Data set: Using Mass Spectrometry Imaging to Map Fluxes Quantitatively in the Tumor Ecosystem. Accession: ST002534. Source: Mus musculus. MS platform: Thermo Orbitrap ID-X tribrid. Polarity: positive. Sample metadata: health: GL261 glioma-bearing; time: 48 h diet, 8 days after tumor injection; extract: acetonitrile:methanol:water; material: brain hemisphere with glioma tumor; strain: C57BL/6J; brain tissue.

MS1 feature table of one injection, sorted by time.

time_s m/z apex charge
732 212.092 6.1e4 -
732 352.928 3.0e4 -
732 74.096 2.2e4 -
732 103.075 6.4e3 -
732 257.973 2.8e3 -
734 83.060 6.4e3 -
734 110.060 3.0e3 -
736 193.998 4.7e4 -
736 80.049 1.0e4 -
736 112.051 1.0e4 -
736 162.009 8.5e3 -
736 100.076 7.2e3 -
736 132.102 7.1e3 -
736 89.060 6.2e3 -
736 116.071 6.1e3 -
736 202.924 4.7e3 -
736 159.061 4.5e3 -
736 91.054 4.5e3 -
736 97.991 4.2e3 -
736 126.055 3.8e3 -
736 164.007 3.3e3 -
736 102.055 3.3e3 -
736 148.060 2.8e3 -
738 74.096 8.1e4 -
738 79.042 3.9e4 -
738 92.036 2.6e4 -
738 235.966 1.2e4 -
738 139.123 7.5e3 -
738 99.055 5.0e3 -
738 130.966 4.5e3 -
738 134.012 3.4e3 -
738 155.070 3.2e3 -
738 138.066 3.0e3 -
738 115.123 2.8e3 -
740 177.975 1.1e4 -
740 273.955 6.1e3 -
740 86.060 5.9e3 -
740 72.081 5.7e3 -
740 123.080 5.3e3 -
740 354.908 5.3e3 -
740 97.076 3.0e3 -
742 276.930 2.2e4 -
742 190.107 1.0e4 -
742 113.107 6.3e3 -
742 393.920 4.9e3 -
742 84.044 3.7e3 -
742 118.086 3.5e3 -
744 114.066 4.2e4 1
744 130.159 1.5e4 -
744 236.934 7.0e3 -
744 123.040 6.9e3 -
744 139.018 6.3e3 -
744 494.851 6.0e3 -
744 188.070 6.0e3 -
744 115.087 5.8e3 -
744 100.024 4.8e3 -
744 113.071 4.3e3 -
744 195.123 4.3e3 -
744 96.044 4.2e3 -
744 154.123 3.9e3 -
746 81.045 3.6e4 -
746 112.051 1.1e4 -
746 121.086 1.1e4 -
746 132.102 6.2e3 -
746 111.092 6.0e3 -
746 95.060 6.0e3 -
746 279.960 4.6e3 -
746 118.065 4.0e3 -
746 163.133 3.8e3 -
746 128.953 3.6e3 -
748 233.915 8.4e3 -
748 83.060 7.1e3 -
748 202.228 4.4e3 -
751 145.986 6.8e3 -
751 113.107 6.1e3 -
751 89.060 5.8e3 -
751 86.096 5.2e3 -
751 116.143 4.9e3 -
751 159.061 4.6e3 -
751 236.909 4.4e3 -
751 111.055 4.3e3 -
751 220.932 4.0e3 -
753 138.091 2.0e4 -
753 80.049 1.1e4 -
753 177.975 1.1e4 -
753 190.107 9.0e3 -
753 141.051 8.9e3 1
753 139.123 8.6e3 -
753 114.091 7.9e3 -
753 103.075 7.0e3 -
753 88.076 6.3e3 -
753 188.070 6.1e3 -
753 91.054 5.7e3 -
753 206.154 5.2e3 -
753 157.028 5.0e3 -
753 99.055 3.7e3 -
753 194.117 3.0e3 -
753 454.870 3.0e3 -
755 416.873 3.3e4 -
755 176.968 3.3e4 -
755 376.893 1.4e4 -
755 396.887 1.0e4 -
755 748.827 6.9e3 -
755 498.822 3.9e3 -
755 116.002 3.7e3 -
755 152.082 3.5e3 -
755 126.055 3.4e3 -
755 182.077 3.0e3 -
755 105.070 3.0e3 -
755 199.956 2.9e3 -
757 352.928 2.9e4 -
757 596.809 1.1e4 -
757 214.927 4.8e3 -
757 137.046 4.1e3 -
757 159.113 3.7e3 -
757 277.972 3.2e3 -
757 284.197 3.0e3 -
759 212.092 7.7e4 -
759 258.920 1.3e4 -
759 121.086 1.1e4 -
759 121.965 1.0e4 -
759 103.956 9.3e3 -
759 72.081 5.5e3 -
759 213.073 5.3e3 -
759 93.040 4.9e3 -
759 355.954 3.1e3 -
761 74.096 7.9e4 -
761 121.966 5.3e4 -
761 213.098 3.8e4 -
761 112.051 9.7e3 -
761 235.913 8.2e3 -
761 114.091 8.1e3 -
761 100.076 7.6e3 -
761 130.967 5.9e3 -
761 125.071 5.1e3 -
761 195.123 5.0e3 -
761 199.180 4.7e3 -
761 276.196 4.6e3 -
761 139.018 4.6e3 -
761 412.873 4.5e3 -
761 113.071 4.0e3 -
761 594.832 3.4e3 -
763 123.964 2.0e4 -
763 190.107 1.1e4 -
763 398.875 7.9e3 -
763 86.060 7.6e3 -
763 104.037 7.5e3 -
763 88.076 7.2e3 -
763 552.857 6.8e3 -
763 113.107 6.2e3 -
763 137.060 6.2e3 -
763 240.142 5.8e3 -
763 159.061 5.1e3 -
763 172.116 4.4e3 -
763 130.086 4.0e3 -
763 109.076 3.3e3 -
763 456.853 3.1e3 -
765 277.977 3.9e4 -
765 87.044 1.7e4 -
765 105.045 7.3e3 -
765 115.086 5.3e3 -
765 203.139 4.2e3 -
765 118.065 4.2e3 -
765 126.055 4.0e3 -
767 236.950 9.0e3 -
767 72.081 7.3e3 -
767 123.040 5.8e3 -
767 173.081 4.7e3 -
767 124.059 3.0e3 -
767 120.081 2.9e3 -
769 104.071 2.4e4 -
769 145.134 1.4e4 -
769 259.966 1.4e4 -
769 112.051 1.4e4 -
769 173.478 1.2e4 -
769 131.118 8.5e3 -
769 123.100 6.5e3 -
769 164.067 5.6e3 -
769 154.086 5.1e3 -
769 111.092 4.8e3 -
769 86.096 4.5e3 -
769 241.155 4.1e3 -
769 163.133 3.9e3 -
769 144.066 3.7e3 -
769 195.088 3.2e3 -
771 152.071 5.4e3 -
771 194.082 4.9e3 -
771 149.023 3.1e3 -
773 132.102 7.7e3 -
773 158.154 6.2e3 -
773 89.060 5.9e3 -
773 125.071 4.5e3 -
773 412.864 4.2e3 -
775 194.085 4.4e4 -
775 438.855 1.6e4 -
775 130.159 1.2e4 -
775 80.049 1.0e4 -
775 99.055 6.1e3 -
775 618.790 5.2e3 -
775 434.855 5.0e3 -
775 574.839 4.9e3 -
775 123.080 4.6e3 -
775 142.086 3.7e3 -
775 69.033 3.0e3 -
775 816.735 2.9e3 -
775 100.039 2.8e3 -
777 572.863 2.3e4 -
777 220.931 9.1e3 -
777 114.091 8.8e3 -
777 141.051 8.5e3 -
777 88.076 7.5e3 -
777 105.045 7.0e3 -
777 418.869 5.3e3 -
777 105.055 5.2e3 -
777 770.809 4.2e3 -
777 102.055 3.9e3 -
777 538.815 3.7e3 -
777 126.066 3.4e3 -
777 100.112 3.3e3 -
777 596.820 3.0e3 -
777 228.196 2.9e3 -
779 396.899 6.1e4 -
779 239.139 3.6e4 -
779 594.845 1.8e4 -
779 280.902 9.2e3 -
779 460.837 9.0e3 -
779 100.076 7.1e3 -
779 157.029 6.2e3 -
779 86.060 5.3e3 -
779 478.848 4.7e3 -
779 118.086 3.8e3 -
779 179.061 3.7e3 -
779 193.133 3.3e3 -
779 440.852 3.1e3 -
779 640.789 2.8e3 -
781 418.881 4.3e4 -
781 616.827 1.2e4 -
781 298.912 9.3e3 -
781 191.091 8.4e3 -
781 320.894 6.7e3 -
781 302.884 6.7e3 -
781 500.830 5.9e3 -
781 420.857 5.6e3 -
781 324.866 5.4e3 -
781 342.876 5.4e3 -
781 264.893 5.4e3 -
781 116.071 5.3e3 -
781 118.065 3.6e3 -
781 792.791 3.3e3 -
781 814.775 3.2e3 -
781 280.873 3.2e3 -
781 200.957 2.9e3 -
781 282.897 2.8e3 -
781 172.097 2.8e3 -
783 440.863 4.2e4 -
783 462.845 3.8e4 -
783 128.952 3.5e4 -
783 484.827 2.3e4 -
783 638.809 1.1e4 -
783 660.791 1.0e4 -
783 682.773 1.0e4 -
783 540.823 7.6e3 -
783 103.075 7.5e3 -
783 213.095 5.5e3 -
783 286.875 4.9e3 -
783 113.107 4.8e3 -
783 155.070 3.2e3 -
783 322.889 2.9e3 -
785 220.932 3.1e4 -
785 242.913 2.2e4 -
785 264.895 1.7e4 -
785 261.121 9.0e3 -
785 590.792 7.7e3 -
785 568.810 7.0e3 -
785 666.774 5.8e3 -
785 348.881 5.1e3 -
785 546.828 4.7e3 -
785 257.948 4.7e3 -
785 382.869 3.7e3 -
785 239.135 3.6e3 -
785 326.867 3.6e3 -
785 652.792 3.5e3 -
787 168.945 6.4e4 -
787 538.828 1.4e4 -
787 622.811 8.5e3 -
787 644.793 8.3e3 -
787 560.810 8.0e3 -
787 706.793 7.2e3 -
787 516.846 6.8e3 -
787 105.055 5.1e3 -
787 193.095 4.6e3 -
787 728.774 4.4e3 -
787 123.080 4.2e3 -
787 86.096 4.2e3 -
787 99.055 4.0e3 -
787 281.948 4.0e3 -
787 410.856 3.7e3 -
787 600.828 3.0e3 -
789 88.076 7.5e3 -
789 114.091 5.0e3 -
789 125.071 4.4e3 -
790 234.913 4.5e4 -
790 131.118 5.7e3 -
790 277.089 3.9e3 -
790 213.070 3.7e3 -
792 234.077 7.6e4 1
792 213.073 4.4e4 1
792 144.927 1.2e4 -
792 224.906 5.1e3 -
792 104.037 5.1e3 -
792 111.092 4.0e3 -
794 202.924 2.8e4 -
794 299.959 7.1e3 -
794 72.081 6.5e3 -
794 274.901 6.4e3 -
794 581.838 6.0e3 -
794 319.895 5.6e3 -
794 760.793 5.3e3 -
794 660.802 5.1e3 -
794 618.811 4.6e3 -
794 86.060 4.6e3 -
794 162.929 4.3e3 -
794 130.086 3.7e3 -
794 116.071 3.7e3 -
794 425.859 2.9e3 -
794 104.008 2.9e3 -
796 326.873 4.5e4 -
796 208.939 3.8e4 -
796 318.900 3.7e4 -
796 508.847 3.2e4 1
796 530.829 3.1e4 -
796 486.839 2.9e4 -
796 392.845 2.5e4 -
796 486.865 2.4e4 -
796 552.811 2.3e4 -
796 676.811 2.0e4 -
796 654.830 2.0e4 -
796 370.863 1.9e4 -
796 614.811 1.8e4 -
796 698.793 1.6e4 -
796 454.846 1.5e4 -
796 173.477 1.4e4 -
796 252.928 1.4e4 -
796 476.828 1.3e4 -
796 632.848 1.1e4 -
796 121.086 1.0e4 -
796 636.793 9.8e3 -
796 358.893 9.2e3 -
796 738.812 8.6e3 -
796 716.830 8.6e3 -
796 302.896 7.8e3 -
796 800.813 7.6e3 -
796 684.811 7.2e3 -
796 103.956 7.1e3 -
796 548.866 6.5e3 -
796 100.076 6.5e3 -
796 432.838 6.4e3 -
796 782.776 6.3e3 -
796 592.803 6.2e3 -
796 665.820 6.1e3 -
796 603.820 6.1e3 -
796 526.883 5.5e3 -
796 304.892 5.3e3 -
796 314.903 5.2e3 -
796 541.819 4.9e3 -
796 550.838 4.8e3 -
796 268.893 4.8e3 -
796 658.775 4.3e3 -
796 645.811 4.2e3 -
796 884.795 4.1e3 -
796 432.863 4.0e3 -
796 212.033 3.9e3 -
796 186.944 3.9e3 -
796 125.071 3.9e3 -
796 324.878 3.8e3 -
796 113.107 3.6e3 -
796 623.829 3.6e3 -
796 359.888 3.5e3 -
796 687.803 3.4e3 -
796 539.846 3.1e3 -
796 713.784 3.1e3 -
798 168.944 5.7e4 1
798 402.883 4.7e4 -
798 592.829 2.8e4 -
798 570.847 2.7e4 -
798 168.942 1.2e4 -
798 464.883 9.5e3 -
798 202.921 8.0e3 -
798 822.795 7.2e3 -
798 131.118 6.8e3 -
798 561.829 6.8e3 -
798 435.856 5.9e3 -
798 242.911 5.7e3 -
798 128.946 5.5e3 -
798 296.918 5.3e3 -
798 634.820 5.3e3 -
798 519.838 4.8e3 -
798 143.068 4.8e3 -
798 129.955 4.7e3 -
798 282.909 4.5e3 -
